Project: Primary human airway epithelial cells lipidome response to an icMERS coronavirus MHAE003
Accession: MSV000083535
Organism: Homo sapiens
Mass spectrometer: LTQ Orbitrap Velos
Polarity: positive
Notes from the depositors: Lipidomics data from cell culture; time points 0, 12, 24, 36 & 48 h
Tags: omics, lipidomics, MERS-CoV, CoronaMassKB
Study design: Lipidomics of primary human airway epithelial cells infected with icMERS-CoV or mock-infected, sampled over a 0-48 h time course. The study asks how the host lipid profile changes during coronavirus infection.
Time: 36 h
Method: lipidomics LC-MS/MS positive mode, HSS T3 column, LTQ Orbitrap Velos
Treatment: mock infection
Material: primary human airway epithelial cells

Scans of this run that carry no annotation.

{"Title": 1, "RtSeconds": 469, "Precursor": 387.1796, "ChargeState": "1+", "masses": [105.1427, 281.2456, 263.2093, 127.0851, 265.2465, 119.0872, 369.3124, 97.0713, 233.1877, 145.0806], "heights": [100, 60, 20, 19, 14, 7, 6, 5, 5, 4]}

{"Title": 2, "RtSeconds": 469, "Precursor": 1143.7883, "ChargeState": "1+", "masses": [1122.6688, 801.9432, 491.3913, 357.8244, 901.1951, 686.4984, 1072.6555, 442.7234, 613.4485, 968.6078], "heights": [100, 48, 34, 23, 22, 20, 14, 12, 12, 11]}

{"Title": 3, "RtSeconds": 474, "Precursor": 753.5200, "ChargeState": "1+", "masses": [377.2624, 378.2646, 376.2589, 275.1703, 291.1833, 537.0506, 620.3875, 126.0611, 248.0529, 369.7413], "heights": [100, 54, 54, 16, 13, 7, 7, 6, 6, 6]}

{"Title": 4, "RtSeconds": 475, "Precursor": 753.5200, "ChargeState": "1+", "masses": [377.4488, 376.4658, 378.4429], "heights": [100, 62, 54]}

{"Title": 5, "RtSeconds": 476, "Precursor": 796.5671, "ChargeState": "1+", "masses": [779.6958, 422.6714, 694.0067, 737.5790, 531.4865, 612.7443, 765.4274, 734.6404, 761.6454, 539.4614], "heights": [100, 88, 68, 67, 56, 50, 50, 44, 42, 42]}

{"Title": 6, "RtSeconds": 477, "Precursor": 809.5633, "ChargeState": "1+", "masses": [434.4349, 376.4353, 433.4240, 432.5002, 416.3021, 377.2908, 693.6899, 791.5276, 413.2379, 653.7292], "heights": [100, 59, 40, 35, 32, 22, 14, 13, 13, 11]}

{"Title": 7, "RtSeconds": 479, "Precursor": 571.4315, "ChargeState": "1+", "masses": [196.1799, 124.1378, 195.0827, 196.8228, 371.3082], "heights": [100, 25, 10, 9, 4]}

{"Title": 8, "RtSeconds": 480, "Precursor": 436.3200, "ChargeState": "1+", "masses": [377.3814, 376.3928, 419.3523, 418.4616], "heights": [100, 23, 19, 16]}

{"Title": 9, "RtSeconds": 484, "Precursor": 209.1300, "masses": [191.2462, 126.0769, 151.1591, 181.1961, 149.1904, 192.1130, 173.1817, 139.1243, 167.1624], "heights": [100, 93, 25, 18, 18, 14, 10, 8, 8]}

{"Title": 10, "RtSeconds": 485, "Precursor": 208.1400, "masses": [149.1749, 171.1627, 126.1334, 165.1931, 108.0867, 181.1856, 85.0311, 123.1619, 198.8225, 192.0275], "heights": [100, 89, 78, 74, 38, 36, 31, 20, 11, 9]}

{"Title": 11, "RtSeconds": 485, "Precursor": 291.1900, "masses": [273.3256, 209.1890, 274.2767, 231.2850, 235.2629, 149.0950, 233.2489, 263.2481, 249.2942, 125.1585], "heights": [100, 69, 29, 18, 17, 16, 13, 10, 9, 8]}

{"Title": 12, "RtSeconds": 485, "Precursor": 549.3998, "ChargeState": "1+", "masses": [156.1384, 174.1489, 98.0966, 376.2600], "heights": [100, 30, 12, 7]}

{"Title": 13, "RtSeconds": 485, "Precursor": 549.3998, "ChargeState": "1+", "masses": [531.5732, 376.4315, 174.2061, 156.1905, 532.2448], "heights": [100, 56, 17, 10, 5]}

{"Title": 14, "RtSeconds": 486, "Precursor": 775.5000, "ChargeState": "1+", "masses": [399.2446, 400.2473, 398.2411, 171.1375], "heights": [100, 61, 61, 5]}

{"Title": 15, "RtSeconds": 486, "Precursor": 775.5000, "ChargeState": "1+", "masses": [399.4148, 398.4099, 400.3805, 401.0191], "heights": [100, 60, 59, 5]}

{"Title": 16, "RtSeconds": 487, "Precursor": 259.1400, "masses": [217.1913, 203.1804, 241.2860, 201.2564, 137.1541, 217.8992], "heights": [100, 31, 28, 14, 12, 6]}

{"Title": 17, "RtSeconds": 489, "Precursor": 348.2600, "masses": [264.1960, 330.3513, 292.3316, 306.2820, 265.2422, 331.3845, 136.1313, 302.3564, 312.3468, 220.2267], "heights": [100, 88, 65, 53, 18, 16, 10, 6, 5, 5]}

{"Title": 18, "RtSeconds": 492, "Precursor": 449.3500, "masses": [376.2592, 449.3476, 377.2626, 404.2908], "heights": [100, 25, 11, 9]}

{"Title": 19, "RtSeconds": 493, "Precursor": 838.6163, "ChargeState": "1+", "masses": [751.8105, 653.9428, 821.3525, 651.2080, 631.9183, 822.4462, 208.1304, 780.8577, 719.7981, 498.5691], "heights": [100, 91, 58, 55, 42, 38, 31, 28, 26, 25]}

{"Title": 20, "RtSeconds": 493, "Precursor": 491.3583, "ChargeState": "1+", "masses": [116.1070, 376.2595, 116.1433], "heights": [100, 54, 12]}

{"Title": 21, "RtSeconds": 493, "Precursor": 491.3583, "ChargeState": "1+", "masses": [376.3805, 116.1236, 433.4669, 377.0863], "heights": [100, 24, 11, 6]}

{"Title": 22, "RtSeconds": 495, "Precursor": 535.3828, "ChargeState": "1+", "masses": [142.1225, 160.1330, 376.2591], "heights": [100, 67, 15]}

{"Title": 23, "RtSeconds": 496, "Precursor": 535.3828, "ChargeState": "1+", "masses": [517.5106, 376.3777, 160.1491, 142.1701, 516.8214], "heights": [100, 78, 12, 7, 6]}

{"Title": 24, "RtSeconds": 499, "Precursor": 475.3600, "masses": [376.2595, 100.1121, 475.3614], "heights": [100, 64, 17]}

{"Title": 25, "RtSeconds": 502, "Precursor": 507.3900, "masses": [395.3805, 132.1766, 489.4432, 376.3866, 490.4438], "heights": [100, 27, 17, 13, 5]}

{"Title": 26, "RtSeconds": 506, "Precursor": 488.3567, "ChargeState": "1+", "masses": [376.4316, 113.1340, 470.4082, 471.4702, 425.3658, 391.4242, 362.2898, 377.3934, 428.4449, 414.4957], "heights": [100, 79, 42, 13, 8, 8, 7, 7, 7, 6]}

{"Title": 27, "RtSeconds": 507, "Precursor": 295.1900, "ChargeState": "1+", "masses": [277.3310, 211.2081, 210.2095, 212.2527, 149.1405, 259.3225, 278.3015, 193.2489, 239.2282, 238.2521], "heights": [100, 50, 33, 11, 8, 7, 7, 7, 7, 7]}

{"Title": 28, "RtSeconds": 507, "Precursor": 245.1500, "masses": [203.2296, 227.2127, 187.2055, 189.1729, 201.2309, 217.1789, 123.0920, 175.1858, 173.0984, 228.1585], "heights": [100, 55, 53, 45, 41, 39, 21, 19, 14, 12]}

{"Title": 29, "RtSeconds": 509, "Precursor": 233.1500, "masses": [215.2250, 205.2271, 149.0940, 135.1015, 187.1898, 177.1635, 191.2452, 163.1815, 216.1377, 173.1950], "heights": [100, 40, 24, 22, 11, 10, 7, 7, 5, 5]}

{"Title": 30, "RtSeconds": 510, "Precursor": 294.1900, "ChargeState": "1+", "masses": [210.1975, 276.3469, 219.1636], "heights": [100, 28, 7]}

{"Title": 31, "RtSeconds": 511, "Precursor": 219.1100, "masses": [191.2187, 192.2065, 135.1247, 149.1786, 177.1854, 210.1927], "heights": [100, 61, 15, 5, 5, 5]}

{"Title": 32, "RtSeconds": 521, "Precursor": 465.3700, "masses": [377.3990, 376.3824, 378.4485, 395.4518, 447.4527, 420.4745, 433.3877, 405.4293, 409.4055, 353.3604], "heights": [100, 66, 60, 22, 21, 14, 11, 10, 7, 6]}

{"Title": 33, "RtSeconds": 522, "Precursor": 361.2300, "masses": [304.1920, 305.1947, 303.1892, 149.0595, 304.2988, 219.1376, 277.1815, 345.2318, 293.1857, 109.1011], "heights": [100, 38, 36, 25, 23, 22, 20, 16, 9, 8]}

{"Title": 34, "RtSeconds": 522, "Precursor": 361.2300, "masses": [343.4051, 304.3595, 303.3518, 305.2873, 260.2928, 329.3896, 245.2571, 316.3841, 326.3158, 277.3162], "heights": [100, 94, 43, 41, 14, 7, 7, 7, 6, 6]}

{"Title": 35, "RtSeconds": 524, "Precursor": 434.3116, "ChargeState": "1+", "masses": [416.4651, 389.4086, 417.2120, 332.3829, 405.7278, 387.3813, 264.0444, 402.6582, 341.4186, 186.1917], "heights": [100, 44, 25, 20, 19, 15, 15, 14, 12, 11]}

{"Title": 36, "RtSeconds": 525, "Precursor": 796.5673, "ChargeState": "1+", "masses": [779.6176, 736.9371, 707.2717, 711.7693, 778.6078, 647.0792, 535.4744, 497.4717, 633.4317, 734.2109], "heights": [100, 81, 76, 59, 49, 45, 41, 40, 40, 37]}

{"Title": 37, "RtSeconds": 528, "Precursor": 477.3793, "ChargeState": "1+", "masses": [376.3569, 377.3890, 390.3994, 209.1504, 459.5263, 378.4641, 419.4979, 364.3973, 460.4640, 432.3627], "heights": [100, 60, 27, 25, 17, 15, 10, 7, 5, 4]}

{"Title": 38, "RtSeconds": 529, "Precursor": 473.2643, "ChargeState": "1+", "masses": [455.4546, 417.3371, 441.3148, 456.4098, 454.5502, 409.4997, 413.3776, 428.4532, 415.4747, 371.3735], "heights": [100, 60, 52, 50, 49, 42, 39, 27, 26, 22]}

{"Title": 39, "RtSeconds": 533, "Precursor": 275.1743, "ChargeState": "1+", "masses": [257.3154, 247.2991, 258.2151, 149.1439, 217.1860, 233.2451, 201.2567, 173.2062, 135.0988, 191.2451], "heights": [100, 46, 20, 19, 19, 16, 13, 8, 8, 6]}

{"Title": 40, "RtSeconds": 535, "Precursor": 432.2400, "masses": [415.3662, 414.3777, 387.3076, 267.2422, 369.4304, 374.3552, 376.3700, 400.2977, 216.2044, 217.1718], "heights": [100, 97, 95, 76, 42, 33, 23, 23, 18, 15]}

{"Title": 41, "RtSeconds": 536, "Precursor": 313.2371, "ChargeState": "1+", "masses": [295.3359, 225.2755, 191.1660, 283.2247, 257.2855, 225.9089, 294.3644], "heights": [100, 33, 32, 23, 8, 5, 5]}

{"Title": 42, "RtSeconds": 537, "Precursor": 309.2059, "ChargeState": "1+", "masses": [195.1892, 291.3289, 207.1953, 235.2058, 237.1841, 253.2299, 249.3075, 263.3322, 277.3264, 250.2959], "heights": [100, 76, 23, 16, 13, 13, 13, 10, 9, 9]}

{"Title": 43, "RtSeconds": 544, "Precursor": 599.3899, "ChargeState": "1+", "masses": [467.4858, 216.1928, 298.2723, 416.3529, 385.3643, 302.2786, 210.2337, 224.2594, 581.5717, 538.4925], "heights": [100, 65, 57, 47, 44, 31, 29, 11, 9, 9]}

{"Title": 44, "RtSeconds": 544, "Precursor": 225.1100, "masses": [207.2151, 167.2019, 168.8258, 155.1746, 208.1078, 179.1365, 197.2134], "heights": [100, 22, 10, 10, 9, 8, 8]}

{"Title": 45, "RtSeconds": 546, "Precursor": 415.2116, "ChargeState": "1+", "masses": [119.1013, 120.1144, 295.2198, 398.3775, 296.2102, 353.3176, 371.3065, 397.3992, 127.0508, 332.3277], "heights": [100, 30, 25, 17, 14, 13, 10, 9, 9, 8]}

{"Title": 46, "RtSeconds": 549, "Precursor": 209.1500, "masses": [191.1826, 153.1273, 151.1990, 135.1085, 163.2027, 191.9364, 181.2238, 190.1574, 149.1237], "heights": [100, 20, 10, 9, 7, 5, 5, 4, 4]}

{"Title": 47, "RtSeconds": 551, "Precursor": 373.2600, "masses": [355.4307, 356.2932, 317.3606, 359.3127, 328.3891, 327.3938, 310.3808, 318.2834, 271.3159, 357.2250], "heights": [100, 61, 45, 27, 18, 16, 11, 10, 7, 7]}

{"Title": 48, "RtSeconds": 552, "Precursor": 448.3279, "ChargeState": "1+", "masses": [430.3745, 403.3642, 375.4049, 390.3658, 385.4004, 392.2135, 374.3666, 431.3396, 416.3446, 432.2122], "heights": [100, 50, 47, 45, 25, 24, 20, 20, 14, 12]}

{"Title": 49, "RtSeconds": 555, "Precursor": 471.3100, "masses": [371.3664, 331.2958, 424.4888, 426.4193, 453.4625, 302.3273, 415.3998], "heights": [100, 15, 14, 9, 8, 7, 5]}

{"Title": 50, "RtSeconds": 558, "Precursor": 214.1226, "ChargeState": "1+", "masses": [196.1656, 153.1709, 158.1543, 181.1651, 139.1572, 182.0758, 172.1537, 155.0633, 123.0716], "heights": [100, 25, 24, 20, 19, 12, 7, 6, 4]}

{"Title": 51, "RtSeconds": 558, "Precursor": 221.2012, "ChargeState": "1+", "masses": [203.2389, 165.1696, 179.2118, 204.1119, 177.2239, 123.1221, 109.1460], "heights": [100, 21, 17, 15, 8, 8, 5]}

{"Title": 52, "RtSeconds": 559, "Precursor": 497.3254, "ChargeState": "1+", "masses": [410.2206, 140.1437, 116.1072, 384.2690, 384.2314, 123.1161, 106.9275], "heights": [100, 13, 10, 9, 8, 5, 4]}

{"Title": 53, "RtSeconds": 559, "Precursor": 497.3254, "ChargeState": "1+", "masses": [410.3564, 479.4936, 384.4462, 480.4614, 437.4382, 439.5150, 478.5157, 465.4586, 452.5218, 451.4238], "heights": [100, 45, 22, 22, 20, 15, 15, 13, 10, 9]}

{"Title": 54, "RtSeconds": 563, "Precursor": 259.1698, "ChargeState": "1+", "masses": [137.1653, 203.2208, 201.2173, 149.1637, 165.1735, 199.2101, 163.1854, 187.2130, 203.8361], "heights": [100, 55, 33, 24, 15, 14, 8, 8, 5]}

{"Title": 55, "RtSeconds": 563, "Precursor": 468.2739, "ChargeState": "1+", "masses": [450.4809, 410.4968, 449.4841, 423.4169, 451.5356, 405.4856, 408.4361, 436.4016, 433.4110, 407.4419], "heights": [100, 73, 59, 54, 46, 24, 22, 20, 20, 19]}

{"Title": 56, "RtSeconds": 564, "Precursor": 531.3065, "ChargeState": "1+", "masses": [513.4501, 376.4344, 471.3977, 473.4133, 390.4118, 499.4977, 387.3311, 514.2619, 430.4346, 429.5042], "heights": [100, 72, 51, 45, 36, 30, 24, 22, 20, 19]}

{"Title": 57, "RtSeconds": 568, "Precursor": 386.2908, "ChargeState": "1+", "masses": [323.2704, 255.1957, 341.2155, 368.3753, 369.3082], "heights": [100, 51, 38, 13, 7]}

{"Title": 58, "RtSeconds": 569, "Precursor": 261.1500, "masses": [243.2519, 215.2230, 233.2401, 139.1051, 185.2278, 149.1009, 205.1700, 217.2066, 198.2315, 219.2346], "heights": [100, 18, 16, 12, 11, 11, 10, 9, 8, 7]}

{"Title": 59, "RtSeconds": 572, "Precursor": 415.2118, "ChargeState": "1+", "masses": [119.1406, 295.2643, 397.4348, 277.2325, 127.1019, 133.1373], "heights": [100, 28, 12, 8, 5, 5]}

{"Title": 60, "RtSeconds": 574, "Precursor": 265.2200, "masses": [247.2947, 229.2700, 219.2448, 149.1316, 127.1455, 123.1192, 209.0654, 189.2368, 207.2654, 223.2283], "heights": [100, 20, 20, 16, 16, 15, 14, 12, 10, 8]}

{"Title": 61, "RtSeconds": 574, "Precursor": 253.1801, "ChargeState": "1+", "masses": [235.2607, 221.2469, 197.2032, 196.2483, 180.1981, 236.1972, 217.2775, 195.2181, 153.1884, 178.1915], "heights": [100, 46, 26, 21, 20, 20, 15, 13, 11, 8]}

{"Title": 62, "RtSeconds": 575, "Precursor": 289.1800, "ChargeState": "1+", "masses": [271.2299, 149.1174, 243.2312, 259.2378, 261.2658, 229.2416, 233.2279, 231.2336, 167.1347, 257.2115], "heights": [100, 17, 16, 13, 13, 12, 10, 10, 10, 9]}

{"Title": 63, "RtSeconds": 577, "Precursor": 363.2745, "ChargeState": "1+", "masses": [209.2500, 345.3846, 303.3518, 348.3938, 346.4036, 305.3599, 163.1771, 307.3489, 210.0669, 331.3390], "heights": [100, 64, 50, 23, 21, 15, 10, 9, 8, 6]}

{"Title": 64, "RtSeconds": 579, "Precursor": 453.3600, "masses": [393.2745, 140.1068, 217.1542, 138.1275, 195.1376, 199.1436, 156.1380], "heights": [100, 28, 18, 10, 7, 6, 4]}

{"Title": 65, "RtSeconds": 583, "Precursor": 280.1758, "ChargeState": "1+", "masses": [145.0704, 263.2800, 89.0849, 207.2007, 151.1368, 234.2509, 223.2238, 152.0984, 221.2217], "heights": [100, 84, 40, 31, 19, 15, 6, 4, 4]}

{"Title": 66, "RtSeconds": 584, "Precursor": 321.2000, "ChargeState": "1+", "masses": [245.2570, 303.3068, 291.3081, 289.2980], "heights": [100, 31, 11, 5]}

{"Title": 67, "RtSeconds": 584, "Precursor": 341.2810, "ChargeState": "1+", "masses": [132.1424, 273.3058, 310.0361, 281.3420, 219.2254, 191.2112, 292.2409, 255.2378, 74.1039, 225.2642], "heights": [100, 73, 42, 18, 13, 12, 9, 8, 8, 7]}

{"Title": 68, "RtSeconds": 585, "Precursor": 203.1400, "masses": [161.1949, 175.1465, 185.2136, 147.0606, 133.1429, 143.1392, 159.2071, 119.1626, 186.1501, 162.1506], "heights": [100, 77, 74, 72, 53, 36, 12, 10, 7, 6]}

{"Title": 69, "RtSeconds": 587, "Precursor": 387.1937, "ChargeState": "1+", "masses": [332.1339, 331.1306, 304.1650, 175.0154, 330.2054, 275.0672, 231.0777, 276.0707, 232.0826, 370.2132], "heights": [100, 24, 19, 11, 6, 5, 5, 5, 5, 4]}

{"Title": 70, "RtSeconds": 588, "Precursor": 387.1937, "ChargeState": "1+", "masses": [332.2648, 331.2840, 333.0107, 370.4021], "heights": [100, 47, 10, 5]}

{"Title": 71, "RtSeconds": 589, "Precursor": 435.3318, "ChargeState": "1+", "masses": [390.4194, 417.4520, 348.3593, 391.2768], "heights": [100, 22, 15, 4]}

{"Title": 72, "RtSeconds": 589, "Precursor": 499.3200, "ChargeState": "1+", "masses": [412.2177, 116.1067, 267.2421, 411.2206, 454.1701, 90.1185, 123.0810, 184.1691, 106.9253, 149.0592], "heights": [100, 23, 22, 13, 13, 12, 9, 9, 8, 8]}

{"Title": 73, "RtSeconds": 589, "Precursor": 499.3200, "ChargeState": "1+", "masses": [412.4179, 481.5156, 411.4185, 482.5016, 441.4647, 467.4957, 439.4114, 453.5209, 490.4010, 425.4583], "heights": [100, 56, 30, 23, 20, 18, 17, 12, 10, 9]}

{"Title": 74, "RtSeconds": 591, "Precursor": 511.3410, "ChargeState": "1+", "masses": [412.3949, 410.4257, 453.5501, 493.5224, 451.5024, 411.4971, 466.5113, 437.3952, 406.4121, 494.5277], "heights": [100, 61, 46, 44, 27, 19, 18, 15, 14, 11]}

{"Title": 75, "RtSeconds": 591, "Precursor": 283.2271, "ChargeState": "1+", "masses": [265.1222, 161.0596, 227.0831, 133.0648, 237.0908, 265.2141], "heights": [100, 81, 20, 10, 9, 8]}

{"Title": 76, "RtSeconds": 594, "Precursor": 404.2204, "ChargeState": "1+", "masses": [386.2799, 292.2018, 376.2595, 330.2173, 95.0855, 302.1860, 113.0960, 243.1491, 302.2229], "heights": [100, 79, 63, 23, 12, 11, 9, 8, 5]}

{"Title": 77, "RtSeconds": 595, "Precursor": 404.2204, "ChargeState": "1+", "masses": [376.4256, 386.4402, 292.3533, 302.3500, 387.4131], "heights": [100, 67, 19, 10, 5]}

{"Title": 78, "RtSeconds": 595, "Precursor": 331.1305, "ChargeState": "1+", "masses": [275.0063, 175.1280, 313.2885, 231.2019, 181.0876, 209.1454, 149.0815, 227.1535, 285.3252, 275.7339], "heights": [100, 48, 42, 33, 7, 6, 6, 6, 5, 5]}

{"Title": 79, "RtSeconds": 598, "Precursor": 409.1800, "masses": [391.4252, 390.4088, 140.1281, 392.3773, 349.3347, 297.3400, 363.3977, 373.3706, 308.3340, 351.4256], "heights": [100, 41, 32, 31, 17, 16, 14, 11, 11, 11]}

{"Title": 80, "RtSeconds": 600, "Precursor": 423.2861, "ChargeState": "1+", "masses": [350.2934, 378.3648, 377.3762, 405.3600, 96.0654, 169.1092, 376.3834, 391.4062, 310.3004, 321.2642], "heights": [100, 43, 37, 26, 26, 23, 6, 6, 6, 5]}

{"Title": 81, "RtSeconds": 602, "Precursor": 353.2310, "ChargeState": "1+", "masses": [269.2029, 335.3617, 321.3086, 277.2426, 307.3429, 317.3088, 251.2316, 231.2842, 295.3346, 293.3615], "heights": [100, 92, 61, 27, 20, 20, 20, 9, 8, 8]}

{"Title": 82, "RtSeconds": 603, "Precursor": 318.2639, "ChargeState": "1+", "masses": [300.3300, 301.2975, 273.3141, 149.1409, 283.2997, 274.3452, 206.2050, 309.2937, 276.3467, 220.2577], "heights": [100, 45, 14, 13, 9, 8, 7, 7, 7, 4]}

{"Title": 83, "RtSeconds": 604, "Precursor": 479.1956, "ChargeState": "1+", "masses": [423.3336, 447.4098, 461.5069, 434.4743, 460.5077, 462.4651, 367.3585, 421.4782, 419.4783], "heights": [100, 21, 17, 14, 9, 6, 5, 5, 4]}

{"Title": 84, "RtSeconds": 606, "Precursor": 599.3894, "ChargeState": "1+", "masses": [499.5159, 216.2126, 554.5291, 302.3595, 385.4525, 459.5562, 581.5984, 216.8670, 541.6212, 376.4478], "heights": [100, 54, 28, 27, 25, 10, 8, 7, 5, 5]}

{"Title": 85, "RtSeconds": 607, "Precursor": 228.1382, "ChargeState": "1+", "masses": [165.1853, 209.2613, 186.1051, 201.0433, 166.1369, 140.1772, 171.8972, 144.1664, 151.1828, 194.0905], "heights": [100, 25, 19, 16, 14, 11, 10, 9, 8, 7]}

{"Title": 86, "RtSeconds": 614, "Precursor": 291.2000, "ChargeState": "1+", "masses": [273.3333, 151.1868, 235.2462, 163.2058, 169.1959, 149.1956, 233.2758, 274.2922, 123.1158, 231.2439], "heights": [100, 12, 8, 7, 6, 5, 5, 5, 5, 4]}

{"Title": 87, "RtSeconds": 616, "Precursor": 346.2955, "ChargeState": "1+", "masses": [328.3661, 165.1802, 329.3772, 231.2415, 288.3124, 301.2793, 203.1909, 224.2447, 287.3076, 276.3019], "heights": [100, 36, 32, 15, 15, 14, 13, 9, 9, 8]}

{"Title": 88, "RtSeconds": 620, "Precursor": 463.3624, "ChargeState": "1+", "masses": [407.1011, 275.0074, 351.0385, 376.2594, 361.1197, 147.1165, 407.1622, 140.1434], "heights": [100, 40, 25, 18, 7, 6, 4, 4]}

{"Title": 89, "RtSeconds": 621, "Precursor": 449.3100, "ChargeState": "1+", "masses": [376.2593, 292.2015, 386.2428, 302.1862, 140.1433, 149.0594, 404.2893, 109.1014, 337.2695, 123.0806], "heights": [100, 16, 16, 15, 12, 7, 5, 5, 4, 4]}

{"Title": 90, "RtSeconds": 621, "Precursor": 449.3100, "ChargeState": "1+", "masses": [404.4453, 431.4700, 432.5249, 376.4436, 391.4322, 389.4763, 386.4189, 405.4303], "heights": [100, 30, 23, 13, 11, 8, 7, 5]}

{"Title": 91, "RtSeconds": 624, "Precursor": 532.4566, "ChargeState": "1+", "masses": [514.5082, 515.5155, 140.1528, 421.4088, 459.6866, 469.5555, 392.8456, 487.4581, 517.6216, 472.5229], "heights": [100, 52, 50, 47, 26, 24, 19, 19, 16, 14]}

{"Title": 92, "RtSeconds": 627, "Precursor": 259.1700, "masses": [241.2789, 201.2316, 231.2830, 217.2361, 189.2042, 175.2265, 215.2572, 137.1759, 242.2530, 185.2389], "heights": [100, 84, 61, 34, 24, 23, 22, 21, 19, 15]}

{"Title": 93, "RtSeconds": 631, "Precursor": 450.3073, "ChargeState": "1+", "masses": [393.3976, 392.3786, 433.4772, 391.3883, 432.4251, 395.2899, 409.7771, 339.3235, 406.4490, 405.4881], "heights": [100, 96, 29, 14, 8, 8, 5, 5, 4, 4]}

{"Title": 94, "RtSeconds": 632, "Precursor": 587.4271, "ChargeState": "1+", "masses": [196.2023, 124.1220, 392.4026, 196.8135, 195.1271], "heights": [100, 19, 10, 10, 5]}

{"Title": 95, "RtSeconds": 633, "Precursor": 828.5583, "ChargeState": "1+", "masses": [643.7264, 828.5643, 741.8082, 810.6455, 811.7250, 743.5052, 766.1204, 224.1949, 752.4828, 783.2234], "heights": [100, 88, 82, 45, 32, 29, 28, 24, 24, 19]}

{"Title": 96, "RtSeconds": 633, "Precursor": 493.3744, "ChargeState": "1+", "masses": [102.1278, 103.1310, 382.2628, 381.2581], "heights": [100, 28, 5, 5]}

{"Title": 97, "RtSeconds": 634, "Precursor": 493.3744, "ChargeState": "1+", "masses": [393.3771, 392.3660, 102.0985, 381.3575, 394.4539, 476.4022, 103.1382, 382.3988, 409.2937, 380.3147], "heights": [100, 68, 58, 58, 19, 16, 15, 14, 12, 10]}

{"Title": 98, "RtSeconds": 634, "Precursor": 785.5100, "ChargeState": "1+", "masses": [393.4218, 394.4706, 392.4258, 767.7402, 768.8270, 725.6454, 199.1933, 777.3121, 645.8547, 208.1799], "heights": [100, 68, 39, 34, 27, 22, 21, 16, 15, 13]}

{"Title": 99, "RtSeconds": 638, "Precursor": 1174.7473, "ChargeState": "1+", "masses": [985.6801, 1077.8424, 1156.1863, 671.5569, 1068.6066, 1140.1313, 1087.8492, 1166.5723, 908.3512, 886.0024], "heights": [100, 38, 37, 34, 34, 27, 26, 25, 24, 17]}

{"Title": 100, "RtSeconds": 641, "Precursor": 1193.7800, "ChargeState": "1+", "masses": [1158.7220, 1135.7743, 905.7264, 870.1272, 837.6895, 1130.6439, 1145.8121, 243.1691, 1082.4553, 1162.6775], "heights": [100, 48, 42, 39, 38, 37, 36, 33, 31, 31]}

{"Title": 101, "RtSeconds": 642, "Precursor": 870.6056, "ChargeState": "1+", "masses": [685.7815, 803.8254, 870.6073, 852.5323, 838.7374, 834.6024, 638.6703, 583.7432, 484.4004, 853.7100], "heights": [100, 29, 18, 13, 9, 6, 5, 5, 5, 5]}

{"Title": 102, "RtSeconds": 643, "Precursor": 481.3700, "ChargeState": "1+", "masses": [393.3802, 394.3788, 392.3895, 463.5108], "heights": [100, 54, 25, 7]}

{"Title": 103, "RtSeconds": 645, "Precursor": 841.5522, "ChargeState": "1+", "masses": [450.3729, 656.8368, 823.6256, 824.8279, 449.3707, 754.6321, 781.8168, 753.1777, 809.6240, 701.6615], "heights": [100, 96, 63, 49, 41, 39, 30, 27, 24, 17]}

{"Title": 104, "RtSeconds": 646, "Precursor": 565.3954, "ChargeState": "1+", "masses": [392.3481, 547.4889, 174.1754, 156.1723], "heights": [100, 60, 25, 11]}

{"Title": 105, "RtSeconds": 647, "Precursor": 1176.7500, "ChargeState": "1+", "masses": [910.9784, 1090.2634, 928.7379, 599.9003, 1039.8284, 1168.8680, 1118.7549, 1091.1321, 1029.4126, 552.6198], "heights": [100, 78, 77, 65, 49, 48, 46, 46, 44, 34]}

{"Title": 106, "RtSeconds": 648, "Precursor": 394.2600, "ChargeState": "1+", "masses": [310.2025, 376.2495, 309.1997, 394.2598, 308.1958, 281.1956, 374.2432], "heights": [100, 65, 51, 32, 18, 8, 4]}

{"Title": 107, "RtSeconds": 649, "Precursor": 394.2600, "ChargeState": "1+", "masses": [375.4213, 376.3952, 309.3602], "heights": [100, 34, 11]}

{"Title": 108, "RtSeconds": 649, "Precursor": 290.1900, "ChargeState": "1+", "masses": [272.3205, 234.2373, 271.3064, 273.3270, 207.2057, 171.1061, 232.2930, 234.9861, 245.2594, 227.1159], "heights": [100, 91, 65, 35, 25, 16, 14, 12, 8, 6]}

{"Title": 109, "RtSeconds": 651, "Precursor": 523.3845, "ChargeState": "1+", "masses": [132.1508, 505.3877, 465.4879, 392.4094, 411.4401, 463.4647, 478.5464, 491.4492, 449.5489, 436.4200], "heights": [100, 70, 23, 20, 17, 17, 13, 12, 12, 9]}

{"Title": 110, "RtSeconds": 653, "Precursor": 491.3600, "masses": [392.2540, 100.1121, 308.1967, 374.2435], "heights": [100, 48, 27, 23]}

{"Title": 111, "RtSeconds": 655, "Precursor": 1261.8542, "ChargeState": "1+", "masses": [1204.4427, 952.4316, 669.6667, 1198.5200, 1082.2490, 1112.2336, 671.2987, 1243.7516, 755.8340, 1099.8193], "heights": [100, 92, 80, 70, 64, 60, 60, 60, 55, 54]}

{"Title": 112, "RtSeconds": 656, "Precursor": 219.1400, "masses": [149.1806, 163.1691, 191.2275, 177.1064, 134.9632, 178.0787, 121.1045, 158.1919, 135.8381, 204.1725], "heights": [100, 71, 64, 55, 52, 11, 10, 9, 7, 5]}

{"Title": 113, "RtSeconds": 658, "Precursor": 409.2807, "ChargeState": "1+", "masses": [392.4808, 353.2813, 363.3595, 327.3362], "heights": [100, 6, 4, 4]}

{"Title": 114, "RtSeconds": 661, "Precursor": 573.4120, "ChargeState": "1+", "masses": [392.4406, 555.5980, 556.5748, 513.5956, 515.4801, 554.6803, 461.5488, 139.0500, 528.5892, 541.6341], "heights": [100, 30, 19, 11, 11, 9, 9, 9, 5, 5]}

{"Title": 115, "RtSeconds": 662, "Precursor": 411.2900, "masses": [393.4553, 351.4190, 394.3972, 375.4220, 379.4452, 233.2220, 337.4195, 355.4402, 395.4697, 402.2877], "heights": [100, 17, 16, 15, 12, 11, 8, 7, 5, 4]}

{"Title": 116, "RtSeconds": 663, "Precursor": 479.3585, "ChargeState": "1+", "masses": [392.2541, 308.1969, 374.2434, 119.1599, 266.2844, 379.8421, 203.1858, 192.1797, 124.1055], "heights": [100, 71, 48, 5, 4, 4, 4, 4, 4]}

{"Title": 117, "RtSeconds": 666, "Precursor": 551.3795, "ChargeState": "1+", "masses": [392.4253, 533.5402, 160.2070, 393.0503, 142.1722], "heights": [100, 44, 12, 7, 6]}

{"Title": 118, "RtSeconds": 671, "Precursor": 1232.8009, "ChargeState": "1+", "masses": [1147.9868, 1146.0818, 832.8695, 986.5442, 1216.0913, 342.7912, 1188.7198, 666.5952, 950.7338, 947.7212], "heights": [100, 62, 50, 44, 43, 34, 32, 31, 29, 26]}
